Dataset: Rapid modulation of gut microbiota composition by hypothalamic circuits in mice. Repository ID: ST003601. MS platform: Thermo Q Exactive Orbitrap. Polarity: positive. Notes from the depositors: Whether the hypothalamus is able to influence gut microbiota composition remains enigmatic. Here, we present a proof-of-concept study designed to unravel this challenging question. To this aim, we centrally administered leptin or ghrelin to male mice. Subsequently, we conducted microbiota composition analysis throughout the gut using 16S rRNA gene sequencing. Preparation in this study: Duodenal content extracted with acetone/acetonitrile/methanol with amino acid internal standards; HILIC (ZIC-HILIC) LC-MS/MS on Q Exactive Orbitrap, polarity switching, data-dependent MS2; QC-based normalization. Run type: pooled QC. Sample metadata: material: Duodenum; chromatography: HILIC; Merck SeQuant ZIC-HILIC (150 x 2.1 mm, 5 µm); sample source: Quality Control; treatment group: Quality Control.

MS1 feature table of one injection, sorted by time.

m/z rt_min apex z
306.279 2.74 2.8e4 -
416.213 2.79 8.7e5 1
335.211 2.79 5.7e5 1
108.068 2.79 5.4e5 -
130.050 2.79 5.2e5 -
67.042 2.79 3.1e5 -
498.325 2.79 2.3e5 -
300.191 2.79 1.7e5 -
718.538 2.79 1.5e5 1
245.095 2.79 1.3e5 -
316.186 2.79 1.3e5 -
438.269 2.79 9.5e4 -
350.170 2.79 9.1e4 -
388.207 2.79 6.8e4 -
171.076 2.79 5.2e4 -
71.060 2.79 4.4e4 -
494.257 2.79 3.7e4 -
184.060 2.84 5.5e5 1
162.051 2.84 5.0e5 -
294.206 2.84 4.1e5 -
229.118 2.84 3.8e5 1
72.081 2.84 3.6e5 -
201.123 2.84 2.5e5 -
162.049 2.84 1.9e5 -
659.339 2.84 1.7e5 -
189.123 2.84 1.4e5 -
175.107 2.84 1.2e5 -
627.367 2.84 1.1e5 1
130.061 2.84 9.5e4 -
106.052 2.84 8.3e4 -
199.108 2.84 7.9e4 -
212.091 2.84 7.7e4 -
144.138 2.84 7.5e4 -
157.097 2.84 6.9e4 -
282.119 2.84 6.1e4 -
380.192 2.84 5.6e4 -
403.199 2.84 5.6e4 -
171.113 2.84 4.5e4 -
86.023 2.84 4.3e4 -
166.050 2.84 4.1e4 -
139.087 2.84 3.6e4 -
203.139 2.84 3.3e4 -
173.092 2.84 3.1e4 -
182.139 2.84 2.8e4 -
164.107 2.84 2.7e4 -
175.131 2.84 2.7e4 -
330.202 2.90 1.2e6 -
482.293 2.90 1.1e6 1
325.212 2.90 8.1e5 1
290.116 2.90 8.0e5 -
84.057 2.90 6.0e5 -
145.032 2.90 5.9e5 -
163.058 2.90 5.0e5 -
83.058 2.90 4.7e5 -
94.053 2.90 4.2e5 -
675.334 2.90 3.4e5 1
661.355 2.90 3.2e5 1
326.134 2.90 3.0e5 -
327.100 2.90 2.8e5 1
83.040 2.90 2.4e5 -
116.053 2.90 2.1e5 -
165.062 2.90 1.8e5 -
114.037 2.90 1.7e5 -
163.055 2.90 1.6e5 -
203.102 2.90 1.6e5 -
428.250 2.90 1.5e5 1
122.027 2.90 1.2e5 -
431.232 2.90 1.2e5 -
462.232 2.90 5.8e4 -
167.065 2.90 4.7e4 -
122.060 2.90 4.5e4 -
373.207 2.90 3.9e4 -
116.107 2.90 3.8e4 -
140.107 2.90 2.9e4 -
79.029 2.95 4.3e5 -
371.192 2.95 1.8e5 -
264.053 2.95 8.7e4 -
263.069 2.95 6.6e4 -
131.533 2.95 4.0e4 -
209.138 2.95 4.0e4 -
460.219 2.95 3.5e4 -
73.076 2.95 2.7e4 -
90.091 3.01 7.1e5 -
210.149 3.01 4.5e5 -
233.113 3.01 3.7e5 -
215.102 3.01 2.7e5 -
272.160 3.01 2.6e5 -
317.189 3.01 2.1e5 -
120.065 3.01 1.6e5 -
343.197 3.01 1.4e5 -
406.170 3.01 1.3e5 -
416.227 3.01 1.0e5 -
147.076 3.01 7.9e4 -
138.066 3.01 6.6e4 -
243.134 3.01 4.1e4 -
137.046 3.06 4.4e5 -
126.055 3.06 1.3e5 -
375.129 3.06 9.5e4 -
448.217 3.06 3.7e4 -
496.272 3.12 9.4e5 1
286.176 3.12 1.2e5 -
184.985 3.12 4.2e4 -
514.283 3.17 1.1e6 1
83.063 3.17 1.1e6 -
84.057 3.17 7.2e5 1
76.074 3.17 7.2e5 -
134.095 3.17 5.1e5 -
83.081 3.17 3.2e5 -
212.237 3.17 2.0e5 -
81.047 3.17 1.8e5 -
83.065 3.17 1.6e5 -
308.221 3.17 7.4e4 -
143.081 3.17 6.6e4 -
145.108 3.17 5.7e4 -
537.299 3.17 4.8e4 -
375.187 3.22 5.4e5 1
496.309 3.22 3.6e5 1
83.080 3.22 2.5e5 -
371.228 3.22 2.0e5 -
303.171 3.22 1.6e5 -
502.268 3.22 5.5e4 -
515.315 3.28 1.2e6 1
103.063 3.28 4.0e5 -
304.150 3.28 2.3e5 -
529.294 3.28 2.2e5 1
240.069 3.28 1.7e5 -
240.196 3.28 1.6e5 -
288.155 3.28 7.1e4 -
75.100 3.28 6.6e4 -
122.069 3.33 4.4e5 -
72.081 3.33 3.2e5 -
152.071 3.33 2.2e5 -
480.277 3.33 1.8e5 -
92.002 3.33 9.6e4 -
61.028 3.38 4.7e5 -
298.346 3.38 3.3e5 -
714.506 3.38 1.7e5 1
742.537 3.38 1.4e5 1
533.326 3.38 1.2e5 -
698.353 3.38 1.1e5 -
125.015 3.38 9.0e4 -
201.087 3.38 7.4e4 -
464.249 3.38 7.3e4 -
361.153 3.38 6.2e4 -
242.139 3.38 6.1e4 -
463.222 3.38 5.9e4 -
212.139 3.38 5.8e4 -
252.159 3.38 5.4e4 -
108.057 3.38 3.0e4 -
766.538 3.38 2.7e4 -
224.084 3.44 1.0e6 -
320.127 3.44 4.5e5 -
283.103 3.44 2.7e5 -
357.213 3.44 1.8e5 -
207.057 3.44 1.2e5 -
442.367 3.44 9.5e4 -
397.244 3.44 7.2e4 -
423.198 3.49 9.0e5 1
240.036 3.49 4.6e5 -
190.071 3.49 3.3e5 -
486.233 3.49 2.6e5 1
210.149 3.49 2.4e5 -
104.053 3.49 2.3e5 -
130.050 3.49 1.4e5 -
113.071 3.49 7.0e4 -
227.102 3.49 5.3e4 -
139.050 3.55 9.2e5 -
126.066 3.55 1.3e5 -
176.038 3.55 1.1e5 -
240.159 3.55 1.0e5 -
148.060 3.55 7.1e4 -
134.027 3.55 6.1e4 -
373.208 3.55 4.5e4 -
128.082 3.55 4.1e4 -
242.032 3.55 4.1e4 -
116.107 3.55 3.0e4 -
368.352 3.60 1.1e6 1
353.083 3.60 9.8e5 1
482.293 3.60 6.6e5 1
180.138 3.60 6.6e5 1
370.368 3.60 4.0e5 -
690.506 3.60 3.0e5 1
72.081 3.60 2.8e5 -
228.196 3.60 2.5e5 1
272.124 3.60 2.4e5 -
232.181 3.60 2.3e5 -
454.266 3.60 2.0e5 -
162.128 3.60 8.3e4 -
486.292 3.60 7.8e4 -
387.223 3.60 7.7e4 -
716.521 3.60 7.7e4 -
395.167 3.60 7.6e4 -
413.239 3.60 7.0e4 -
207.186 3.60 6.5e4 -
256.300 3.60 6.0e4 -
95.063 3.60 4.8e4 -
244.129 3.60 3.9e4 -
251.185 3.60 3.8e4 -
516.299 3.60 3.0e4 -
165.102 3.60 2.5e4 -
